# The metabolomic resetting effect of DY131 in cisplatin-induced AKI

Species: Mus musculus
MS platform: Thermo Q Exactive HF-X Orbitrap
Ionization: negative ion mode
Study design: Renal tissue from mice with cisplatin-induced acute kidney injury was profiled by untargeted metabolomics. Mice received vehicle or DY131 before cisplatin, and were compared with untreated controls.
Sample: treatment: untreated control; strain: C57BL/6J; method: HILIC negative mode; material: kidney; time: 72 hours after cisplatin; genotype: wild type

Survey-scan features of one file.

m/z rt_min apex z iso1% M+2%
168.102 7.25 1.7e4 - - -
543.065 7.26 1.0e5 - - -
243.027 7.26 5.9e4 - - -
149.008 7.26 1.4e4 - - -
542.081 7.28 2.3e5 - - -
166.983 7.28 4.2e4 - - -
140.034 7.28 2.5e4 - - -
339.096 7.28 1.2e4 - - -
154.061 7.29 1.3e5 - - -
296.037 7.29 3.9e4 - - -
261.109 7.29 2.3e4 - - -
284.125 7.29 2.2e4 - - -
112.936 7.31 2.3e5 - - -
257.007 7.31 1.7e5 - - -
247.093 7.31 1.1e5 - - -
231.941 7.31 5.0e4 - - -
329.011 7.31 4.9e4 - - -
256.022 7.31 2.4e4 - - -
207.050 7.31 1.4e4 - - -
258.038 7.32 5.6e4 - - -
274.104 7.32 4.5e4 - - -
239.077 7.32 4.3e4 - - -
286.104 7.32 2.0e4 - - -
237.966 7.32 1.6e4 - - -
212.032 7.32 1.3e4 - - -
307.114 7.34 2.3e5 1 13 -
225.098 7.34 1.9e5 - - -
116.034 7.34 1.5e5 - - -
158.009 7.34 8.1e4 - - -
304.114 7.34 7.8e4 - - -
266.939 7.34 6.7e4 - - -
150.055 7.34 2.0e4 - - -
282.944 7.36 1.7e5 - - -
222.977 7.36 1.3e5 - - -
168.005 7.36 7.8e4 - - -
321.130 7.36 6.7e4 - - -
210.910 7.36 6.0e4 - - -
257.125 7.36 4.8e4 - - -
388.094 7.36 3.5e4 - - -
244.959 7.36 3.5e4 - - -
342.911 7.36 2.8e4 - - -
319.958 7.36 2.2e4 - - -
396.115 7.36 1.9e4 - - -
578.042 7.36 1.5e4 - - -
279.566 7.37 9.9e4 - - -
242.936 7.37 6.4e4 - - -
202.035 7.37 5.0e4 - - -
264.933 7.37 3.9e4 - - -
233.154 7.37 2.0e4 - - -
573.076 7.39 1.9e5 - - -
260.957 7.39 1.2e5 - - -
260.088 7.39 8.6e4 - - -
278.967 7.39 3.9e4 - - -
242.078 7.39 3.4e4 - - -
309.969 7.39 1.5e4 - - -
317.029 7.39 1.2e4 - - -
330.996 7.40 1.4e4 - - -
135.028 7.42 5.1e4 - - -
367.092 7.42 3.2e4 - - -
403.556 7.44 2.1e5 2 30 -
180.063 7.44 1.0e5 - - -
194.905 7.44 5.9e4 - - -
808.118 7.44 5.5e4 - - -
288.949 7.44 4.4e4 - - -
125.899 7.44 4.3e4 - - -
309.856 7.44 2.5e4 - - -
306.857 7.44 2.2e4 - - -
172.097 7.44 1.8e4 - - -
308.855 7.44 1.7e4 - - -
516.052 7.45 2.3e5 1 15 -
498.042 7.45 1.5e5 - - -
497.023 7.45 8.3e4 - - -
528.052 7.45 8.0e4 - - -
174.991 7.45 5.3e4 - - -
178.026 7.45 5.2e4 - - -
82.953 7.45 5.0e4 - - -
312.855 7.45 4.6e4 - - -
156.000 7.45 3.5e4 - - -
335.005 7.45 3.4e4 - - -
353.015 7.45 3.0e4 - - -
297.152 7.45 2.9e4 - - -
310.854 7.45 2.9e4 - - -
196.001 7.45 2.5e4 - - -
250.144 7.45 2.1e4 - - -
162.055 7.47 2.5e4 - - -
158.081 7.47 2.5e4 - - -
280.236 7.47 2.1e4 - - -
205.037 7.48 9.9e4 - - -
226.995 7.48 9.6e4 - - -
483.042 7.48 8.8e4 - - -
546.063 7.48 7.9e4 - - -
424.033 7.48 7.1e4 - - -
188.019 7.48 6.8e4 - - -
458.048 7.48 6.5e4 - - -
319.009 7.48 5.8e4 - - -
231.017 7.48 4.0e4 - - -
290.099 7.48 3.7e4 - - -
218.946 7.48 3.1e4 - - -
210.016 7.48 2.5e4 - - -
311.856 7.48 2.4e4 - - -
